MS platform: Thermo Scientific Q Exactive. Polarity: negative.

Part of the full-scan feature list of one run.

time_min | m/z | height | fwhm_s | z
2.51 | 314.078 | 2.2e5 | 4 | -
2.51 | 215.119 | 2.0e5 | 6 | -
2.51 | 91.022 | 2.0e5 | 4 | -
2.51 | 373.045 | 1.8e5 | 7 | 1
2.51 | 208.934 | 1.5e5 | 5 | -
2.51 | 383.208 | 1.3e5 | 3 | -
2.51 | 166.040 | 1.2e5 | 8 | -
2.51 | 395.244 | 1.1e5 | 6 | -
2.51 | 524.269 | 9.2e4 | 5 | -
2.51 | 447.064 | 8.0e4 | 5 | -
2.51 | 196.025 | 7.8e4 | 3 | -
2.51 | 122.025 | 7.8e4 | 3 | -
2.51 | 299.026 | 7.6e4 | 5 | -
2.51 | 279.164 | 6.7e4 | 10 | -
2.51 | 422.229 | 6.2e4 | 2 | -
2.51 | 641.572 | 6.1e4 | 2 | -
2.51 | 91.030 | 5.7e4 | 5 | -
2.51 | 225.062 | 5.5e4 | 11 | -
2.51 | 299.044 | 5.4e4 | 2 | -
2.52 | 420.250 | 4.2e5 | 4 | 1
2.52 | 140.919 | 2.5e5 | 4 | -
2.52 | 613.541 | 1.8e5 | 3 | -
2.52 | 257.239 | 1.6e5 | 4 | -
2.52 | 110.958 | 1.5e5 | 5 | -
2.52 | 487.363 | 1.4e5 | 2 | -
2.52 | 374.015 | 1.4e5 | 2 | -
2.52 | 137.987 | 1.3e5 | 7 | -
2.52 | 284.083 | 1.3e5 | 9 | -
2.52 | 84.009 | 9.1e4 | 2 | -
2.52 | 250.003 | 8.4e4 | 2 | -
2.52 | 93.001 | 7.8e4 | 2 | -
2.52 | 529.447 | 7.3e4 | 2 | -
2.53 | 467.244 | 3.0e5 | 6 | -
2.53 | 436.245 | 2.6e5 | 7 | -
2.53 | 792.574 | 2.0e5 | 4 | 1
2.53 | 515.204 | 1.5e5 | 4 | -
2.53 | 254.882 | 1.2e5 | 3 | -
2.53 | 298.156 | 9.3e4 | 3 | -
2.53 | 434.556 | 7.0e4 | 2 | -
2.54 | 431.337 | 2.8e5 | 6 | 1
2.54 | 501.416 | 2.5e5 | 7 | 1
2.54 | 498.273 | 2.0e5 | 5 | -
2.54 | 421.309 | 1.9e5 | 4 | -
2.54 | 255.104 | 1.9e5 | 3 | -
2.54 | 200.093 | 1.7e5 | 5 | -
2.54 | 395.284 | 1.7e5 | 4 | -
2.54 | 374.477 | 1.4e5 | 6 | -
2.54 | 775.630 | 1.3e5 | 3 | -
2.54 | 112.971 | 6.3e4 | 4 | -
2.55 | 404.301 | 3.9e5 | 8 | 1
2.55 | 715.609 | 3.1e5 | 6 | 1
2.55 | 224.028 | 2.8e5 | 5 | -
2.55 | 179.035 | 2.7e5 | 5 | -
2.55 | 457.226 | 2.6e5 | 8 | -
2.55 | 400.306 | 2.2e5 | 7 | -
2.55 | 184.823 | 1.7e5 | 3 | -
2.55 | 218.896 | 1.4e5 | 4 | -
2.56 | 255.363 | 4.2e5 | 3 | -
2.56 | 179.038 | 4.1e5 | 32 | -
2.56 | 240.059 | 4.0e5 | 6 | -
2.56 | 182.825 | 3.5e5 | 4 | -
2.56 | 211.134 | 2.3e5 | 6 | -
2.56 | 415.307 | 1.6e5 | 4 | -
2.56 | 374.013 | 8.8e4 | 4 | -
2.56 | 104.458 | 5.3e4 | 8 | -
2.56 | 100.605 | 4.6e4 | 6 | -
2.57 | 76.970 | 4.5e5 | 43 | -
2.57 | 436.273 | 4.5e5 | 6 | -
2.57 | 694.568 | 3.9e5 | 6 | -
2.57 | 100.737 | 3.6e5 | 8 | -
2.57 | 724.598 | 3.3e5 | 5 | -
2.57 | 722.599 | 1.7e5 | 7 | -
2.57 | 253.144 | 1.5e5 | 3 | -
2.57 | 119.947 | 1.4e5 | 4 | -
2.57 | 100.869 | 8.1e4 | 7 | -
2.57 | 100.856 | 7.4e4 | 7 | -
2.58 | 373.260 | 4.5e5 | 8 | -
2.58 | 666.536 | 3.7e5 | 6 | -
2.58 | 271.228 | 2.6e5 | 4 | -
2.58 | 249.052 | 1.6e5 | 3 | -
2.58 | 402.294 | 1.5e5 | 8 | -
2.58 | 791.552 | 1.4e5 | 6 | -
2.58 | 430.197 | 6.2e4 | 8 | -
2.58 | 763.521 | 5.3e4 | 7 | -
2.58 | 181.991 | 5.1e4 | 4 | -
2.59 | 192.049 | 2.0e5 | 4 | -
2.59 | 156.103 | 1.7e5 | 3 | -
2.59 | 180.827 | 1.4e5 | 6 | -
2.59 | 225.025 | 1.3e5 | 8 | -
2.60 | 269.248 | 3.3e5 | 7 | -
2.60 | 372.275 | 3.1e5 | 8 | -
2.60 | 78.941 | 2.0e5 | 5 | -
2.60 | 487.173 | 1.7e5 | 9 | -
2.60 | 333.091 | 1.7e5 | 5 | -
2.60 | 97.450 | 1.6e5 | 6 | -
2.60 | 311.223 | 1.5e5 | 6 | -
2.60 | 138.092 | 8.0e4 | 3 | -
2.60 | 94.083 | 7.9e4 | 4 | -
2.60 | 95.976 | 6.9e4 | 6 | -
2.61 | 330.273 | 3.5e5 | 8 | -
2.61 | 539.252 | 2.3e5 | 3 | -
2.61 | 669.163 | 1.8e5 | 6 | -
2.61 | 293.179 | 1.8e5 | 8 | -
2.61 | 487.399 | 1.7e5 | 4 | -
2.61 | 315.254 | 4.5e4 | 3 | -
2.62 | 511.220 | 3.2e5 | 7 | -
2.62 | 496.239 | 1.5e5 | 8 | -
2.62 | 747.599 | 1.4e5 | 7 | -
2.62 | 201.103 | 1.2e5 | 3 | -
2.62 | 237.149 | 1.1e5 | 7 | -
2.62 | 449.173 | 9.3e4 | 6 | -
2.62 | 77.934 | 5.5e4 | 6 | -
2.62 | 74.024 | 5.2e4 | 5 | -
2.63 | 376.271 | 3.6e5 | 8 | -
2.63 | 166.984 | 2.1e5 | 3 | -
2.63 | 267.090 | 1.4e5 | 6 | -
2.63 | 99.009 | 1.2e5 | 3 | -
2.63 | 512.268 | 1.2e5 | 3 | -
2.63 | 171.066 | 9.8e4 | 5 | -
2.63 | 371.281 | 3.3e5 | 4 | -
2.63 | 169.087 | 1.9e5 | 35 | -
2.63 | 127.040 | 1.1e5 | 45 | -
2.63 | 373.278 | 1.0e5 | 6 | -
2.63 | 451.306 | 1.0e5 | 7 | -
2.63 | 215.010 | 9.4e4 | 5 | -
2.63 | 299.026 | 9.2e4 | 6 | -
2.63 | 223.134 | 5.4e4 | 10 | -
2.64 | 470.242 | 3.6e5 | 11 | -
2.64 | 432.304 | 3.5e5 | 7 | -
2.64 | 333.229 | 2.3e5 | 6 | -
2.64 | 297.047 | 1.9e5 | 7 | -
2.64 | 96.960 | 1.6e5 | 17 | -
2.64 | 181.009 | 1.2e5 | 26 | -
2.64 | 407.256 | 1.1e5 | 4 | -
2.64 | 149.055 | 8.8e4 | 8 | -
2.65 | 421.227 | 3.2e5 | 5 | -
2.65 | 413.197 | 2.3e5 | 7 | -
2.65 | 127.004 | 1.5e5 | 18 | -
2.65 | 461.348 | 1.4e5 | 6 | -
2.65 | 279.124 | 1.4e5 | 6 | -
2.65 | 203.082 | 1.4e5 | 5 | -
2.65 | 498.274 | 1.1e5 | 6 | -
2.65 | 347.244 | 9.0e4 | 5 | -
2.65 | 215.015 | 8.7e4 | 7 | -
2.65 | 377.274 | 8.1e4 | 6 | -
2.65 | 455.220 | 8.0e4 | 3 | -
2.65 | 469.219 | 7.2e4 | 3 | -
2.66 | 163.076 | 3.9e5 | 6 | -
2.66 | 403.270 | 2.3e5 | 4 | -
2.66 | 145.087 | 1.6e5 | 6 | -
2.66 | 150.002 | 1.5e5 | 87 | -
2.66 | 224.056 | 1.4e5 | 3 | -
2.66 | 100.985 | 1.3e5 | 4 | -
2.66 | 489.171 | 1.2e5 | 5 | -
2.66 | 436.291 | 1.2e5 | 5 | -
2.66 | 155.071 | 9.5e4 | 9 | -
2.66 | 126.031 | 9.1e4 | 49 | -
2.66 | 361.042 | 8.0e4 | 5 | -
2.66 | 180.030 | 7.9e4 | 5 | -
2.66 | 92.050 | 7.7e4 | 11 | -
2.66 | 446.202 | 7.3e4 | 4 | -
2.66 | 227.104 | 7.2e4 | 2 | -
2.66 | 266.151 | 6.9e4 | 7 | -
2.66 | 94.951 | 6.7e4 | 25 | -
2.66 | 100.004 | 6.6e4 | 4 | -
2.66 | 493.123 | 6.5e4 | 3 | -
2.67 | 297.153 | 3.2e5 | 28 | -
2.67 | 299.259 | 1.8e5 | 5 | -
2.67 | 98.025 | 1.7e5 | 9 | -
2.67 | 241.217 | 1.6e5 | 5 | -
2.67 | 132.082 | 1.5e5 | 6 | -
2.67 | 312.172 | 1.4e5 | 14 | -
2.67 | 293.179 | 1.4e5 | 8 | -
2.67 | 130.060 | 1.2e5 | 21 | -
2.67 | 309.101 | 1.2e5 | 4 | -
2.67 | 373.296 | 1.1e5 | 4 | -
2.67 | 185.082 | 1.1e5 | 12 | -
2.67 | 309.174 | 8.5e4 | 5 | -
2.67 | 117.056 | 8.4e4 | 14 | -
2.67 | 110.958 | 8.0e4 | 8 | -
2.67 | 298.247 | 7.7e4 | 8 | -
2.67 | 266.078 | 7.0e4 | 5 | -
2.67 | 196.025 | 6.9e4 | 7 | -
2.67 | 117.929 | 6.9e4 | 16 | -
2.67 | 349.202 | 6.4e4 | 6 | -
2.67 | 168.066 | 5.9e4 | 4 | -
2.68 | 213.150 | 1.4e5 | 4 | -
2.68 | 99.045 | 1.0e5 | 21 | -
2.68 | 114.020 | 8.7e4 | 46 | -
2.68 | 181.992 | 8.1e4 | 5 | -
2.68 | 138.056 | 7.9e4 | 20 | -
2.68 | 116.921 | 7.7e4 | 16 | -
2.68 | 453.222 | 6.7e4 | 3 | -
2.68 | 118.005 | 6.2e4 | 12 | -
2.68 | 119.976 | 5.6e4 | 8 | -
2.68 | 182.988 | 4.6e4 | 15 | -
2.68 | 713.575 | 4.5e4 | 6 | -
2.69 | 298.943 | 3.4e5 | 3 | -
2.69 | 445.199 | 2.3e5 | 5 | -
2.69 | 130.944 | 2.2e5 | 8 | -
2.69 | 98.949 | 2.2e5 | 17 | -
2.69 | 94.005 | 2.1e5 | 140 | -
2.69 | 200.093 | 1.8e5 | 5 | -
2.69 | 151.040 | 1.7e5 | 87 | -
2.69 | 326.188 | 1.3e5 | 13 | -
2.69 | 132.045 | 1.1e5 | 6 | -
2.69 | 99.926 | 1.1e5 | 9 | -
2.69 | 156.001 | 9.1e4 | 75 | -
2.69 | 114.936 | 9.1e4 | 3 | -
2.69 | 199.134 | 9.0e4 | 7 | -
2.69 | 166.014 | 8.9e4 | 15 | -
2.69 | 165.056 | 8.7e4 | 5 | -
2.69 | 149.061 | 8.4e4 | 6 | -
2.69 | 340.203 | 8.4e4 | 25 | -
2.69 | 100.933 | 8.4e4 | 7 | -
2.69 | 183.102 | 8.0e4 | 44 | -
2.69 | 145.050 | 7.1e4 | 6 | -
2.69 | 169.123 | 5.8e4 | 7 | -
2.69 | 385.178 | 4.9e4 | 4 | -
2.69 | 253.217 | 4.7e4 | 8 | -
2.69 | 136.015 | 4.7e4 | 10 | -
2.69 | 133.992 | 4.4e4 | 5 | -
2.69 | 177.092 | 3.8e4 | 14 | -
2.70 | 101.024 | 3.5e5 | 16 | -
2.70 | 142.917 | 3.3e5 | 15 | -
2.70 | 390.045 | 2.5e5 | 2 | -
2.70 | 389.542 | 1.8e5 | 5 | -
2.70 | 255.101 | 1.6e5 | 2 | -
2.70 | 107.050 | 1.2e5 | 11 | -
2.70 | 685.543 | 9.3e4 | 7 | -
2.70 | 141.092 | 9.1e4 | 16 | -
2.70 | 283.110 | 8.3e4 | 3 | -
2.70 | 159.066 | 6.1e4 | 10 | -
2.70 | 100.946 | 5.4e4 | 18 | -
2.70 | 315.254 | 5.4e4 | 7 | -
2.70 | 118.918 | 5.1e4 | 11 | -
2.70 | 125.097 | 5.1e4 | 54 | -
2.70 | 199.007 | 4.7e4 | 9 | -
2.70 | 144.975 | 4.4e4 | 7 | -
2.70 | 167.108 | 4.2e4 | 9 | -
2.70 | 267.160 | 3.9e4 | 6 | -
2.70 | 126.056 | 3.9e4 | 25 | -
2.71 | 142.087 | 4.3e5 | 5 | 1
2.71 | 140.919 | 3.4e5 | 16 | -
2.71 | 131.071 | 1.7e5 | 2 | -
2.71 | 196.994 | 1.2e5 | 15 | -
2.71 | 213.015 | 1.1e5 | 7 | -
2.71 | 213.052 | 8.1e4 | 5 | -
2.71 | 105.979 | 6.8e4 | 6 | -
2.71 | 217.042 | 6.6e4 | 5 | -
2.71 | 239.129 | 5.6e4 | 7 | -
2.71 | 210.932 | 5.3e4 | 9 | -
2.71 | 427.287 | 4.9e4 | 3 | -
2.71 | 201.113 | 4.8e4 | 13 | -
2.71 | 199.097 | 4.8e4 | 6 | -
2.71 | 132.923 | 4.5e4 | 3 | -
2.71 | 173.118 | 4.4e4 | 3 | -
2.71 | 174.955 | 4.4e4 | 13 | -
2.71 | 92.975 | 4.2e4 | 42 | -
2.71 | 156.066 | 3.8e4 | 16 | -
2.72 | 218.046 | 2.7e5 | 5 | 1
2.72 | 130.066 | 2.6e5 | 6 | -
2.72 | 225.062 | 2.4e5 | 6 | -
2.72 | 187.097 | 1.4e5 | 6 | -
2.72 | 146.061 | 1.2e5 | 7 | -
2.72 | 181.017 | 7.1e4 | 7 | -
2.72 | 418.055 | 5.6e4 | 3 | -
2.72 | 285.207 | 4.6e4 | 7 | -
2.72 | 159.102 | 4.5e4 | 8 | -
2.72 | 123.056 | 4.1e4 | 66 | -
2.72 | 201.067 | 4.0e4 | 5 | -
2.72 | 80.965 | 3.8e4 | 19 | -
2.73 | 197.020 | 5.7e4 | 20 | -
2.73 | 160.954 | 4.0e4 | 14 | -
2.74 | 182.046 | 2.2e5 | 18 | -
2.74 | 183.005 | 1.0e5 | 87 | -
2.74 | 91.030 | 7.7e4 | 3 | -
2.74 | 95.010 | 7.0e4 | 28 | -
2.74 | 405.286 | 6.6e4 | 7 | -
2.74 | 107.036 | 6.0e4 | 6 | -
2.74 | 157.051 | 4.9e4 | 26 | -
2.74 | 120.057 | 4.4e4 | 2 | -
2.74 | 90.010 | 3.8e4 | 13 | -
2.75 | 491.359 | 3.3e5 | 6 | 1
2.75 | 87.003 | 4.8e4 | 17 | -
2.76 | 395.244 | 2.2e5 | 6 | 1
2.76 | 154.014 | 1.7e5 | 22 | -
2.76 | 157.041 | 5.3e4 | 6 | -
2.76 | 110.025 | 4.5e4 | 38 | -
2.76 | 236.953 | 3.8e4 | 11 | -
2.76 | 112.040 | 3.8e4 | 42 | -
2.77 | 195.033 | 9.3e4 | 5 | -
2.77 | 94.951 | 6.5e4 | 9 | -
2.77 | 227.129 | 3.8e4 | 17 | -
2.78 | 122.033 | 4.4e5 | 10 | -
2.78 | 108.022 | 7.5e4 | 10 | -
2.78 | 183.066 | 4.9e4 | 14 | -
2.79 | 120.987 | 7.9e4 | 4 | -
2.79 | 84.009 | 7.3e4 | 7 | -
2.79 | 101.981 | 4.6e4 | 13 | -
2.79 | 167.035 | 4.4e4 | 9 | -
2.80 | 217.062 | 1.0e5 | 6 | -
2.80 | 116.051 | 5.8e4 | 15 | -
2.80 | 74.024 | 4.6e4 | 31 | -
2.81 | 254.882 | 1.5e5 | 18 | -
2.81 | 336.899 | 1.0e5 | 15 | -
2.81 | 277.156 | 6.7e4 | 7 | -
2.81 | 121.072 | 6.6e4 | 4 | -
2.81 | 95.010 | 6.2e4 | 5 | -
2.81 | 254.961 | 3.8e4 | 11 | -
2.82 | 121.072 | 6.6e4 | 17 | -
2.82 | 176.984 | 4.5e4 | 11 | -
2.83 | 122.025 | 7.8e4 | 22 | -
2.83 | 180.842 | 5.1e4 | 14 | -
2.83 | 136.016 | 4.8e4 | 19 | -
2.84 | 514.284 | 1.6e5 | 5 | 1
2.84 | 128.072 | 8.9e4 | 7 | -
2.84 | 155.083 | 7.6e4 | 7 | -
2.84 | 116.080 | 6.3e4 | 78 | -
2.84 | 401.040 | 5.2e4 | 5 | -
2.84 | 120.987 | 5.0e4 | 8 | -
2.84 | 299.026 | 3.9e4 | 6 | -
2.84 | 404.015 | 3.8e4 | 5 | -
2.85 | 885.549 | 3.3e5 | 6 | 1
2.85 | 139.007 | 4.7e4 | 8 | -
2.86 | 165.019 | 8.0e4 | 18 | -
2.86 | 94.030 | 7.1e4 | 60 | -
2.86 | 857.519 | 4.9e4 | 5 | 1
2.86 | 178.844 | 4.9e4 | 14 | -
2.88 | 209.045 | 1.6e5 | 6 | -
2.88 | 90.019 | 5.7e4 | 23 | -
2.88 | 339.927 | 4.2e4 | 11 | -
2.89 | 252.884 | 1.7e5 | 17 | -
2.89 | 425.276 | 5.6e4 | 6 | -
2.89 | 451.214 | 4.1e4 | 4 | -
2.90 | 138.875 | 9.4e4 | 2 | -
2.91 | 427.169 | 5.0e4 | 3 | -
2.91 | 243.171 | 4.5e4 | 6 | -
2.91 | 80.894 | 4.3e4 | 10 | -
2.91 | 357.062 | 3.9e4 | 6 | -
2.92 | 393.278 | 4.0e5 | 5 | 1
2.92 | 327.077 | 1.0e5 | 8 | -
2.92 | 206.082 | 8.7e4 | 6 | -
2.92 | 309.101 | 7.4e4 | 6 | -
2.92 | 251.013 | 6.5e4 | 13 | -
2.92 | 183.041 | 6.4e4 | 6 | -
2.93 | 766.540 | 2.0e5 | 5 | 1
2.93 | 192.067 | 6.4e4 | 7 | -
2.93 | 790.539 | 6.4e4 | 5 | 1
2.94 | 258.921 | 2.2e5 | 6 | -
2.94 | 72.943 | 1.6e5 | 4 | -
2.94 | 762.508 | 1.5e5 | 4 | 1
2.94 | 195.976 | 1.4e5 | 2 | -
2.94 | 242.176 | 1.2e5 | 5 | -
2.94 | 738.508 | 1.1e5 | 4 | 1
2.94 | 193.979 | 1.1e5 | 3 | -
2.94 | 276.932 | 1.0e5 | 12 | -
2.94 | 329.923 | 9.3e4 | 6 | -
2.94 | 164.072 | 6.3e4 | 46 | -
2.94 | 97.965 | 4.7e4 | 4 | -
2.94 | 87.973 | 4.7e4 | 2 | -
2.94 | 176.046 | 4.5e4 | 4 | -
2.95 | 330.919 | 3.5e5 | 6 | 1
2.95 | 71.014 | 2.6e5 | 7 | -
2.95 | 70.946 | 1.9e5 | 4 | -
2.95 | 136.877 | 1.8e5 | 24 | -
2.95 | 198.954 | 1.8e5 | 6 | -
2.95 | 138.875 | 1.5e5 | 12 | -
2.95 | 140.976 | 1.5e5 | 3 | -
2.95 | 142.973 | 1.4e5 | 3 | -
2.95 | 276.978 | 1.2e5 | 6 | -
2.95 | 171.056 | 1.2e5 | 5 | -
2.95 | 128.999 | 9.9e4 | 6 | -
2.95 | 816.532 | 9.9e4 | 4 | 1
2.95 | 92.025 | 8.7e4 | 19 | -
2.95 | 840.576 | 8.7e4 | 7 | 1
2.95 | 252.942 | 8.1e4 | 5 | -
2.95 | 149.024 | 7.3e4 | 35 | -
2.95 | 844.563 | 7.0e4 | 5 | 1
2.95 | 130.996 | 6.9e4 | 6 | -
2.95 | 110.899 | 6.6e4 | 7 | -
2.95 | 197.973 | 6.4e4 | 2 | -
2.95 | 840.532 | 5.6e4 | 3 | -
2.95 | 140.872 | 5.5e4 | 24 | -
2.95 | 278.975 | 5.0e4 | 5 | -
2.95 | 257.925 | 4.9e4 | 8 | -
2.95 | 123.045 | 4.6e4 | 9 | -
2.95 | 197.958 | 4.6e4 | 5 | -
2.96 | 96.922 | 2.9e5 | 11 | -
2.96 | 130.957 | 1.6e5 | 6 | -
2.96 | 108.902 | 9.9e4 | 7 | -
2.96 | 313.094 | 9.6e4 | 5 | -
2.96 | 132.954 | 7.4e4 | 6 | -
2.96 | 141.046 | 6.6e4 | 4 | -
2.96 | 864.575 | 5.3e4 | 7 | -
2.96 | 172.098 | 4.8e4 | 7 | -
2.97 | 135.895 | 4.2e5 | 10 | 1
2.97 | 98.967 | 3.4e5 | 16 | -
2.97 | 312.909 | 2.9e5 | 7 | 1
2.97 | 172.040 | 2.1e5 | 5 | -
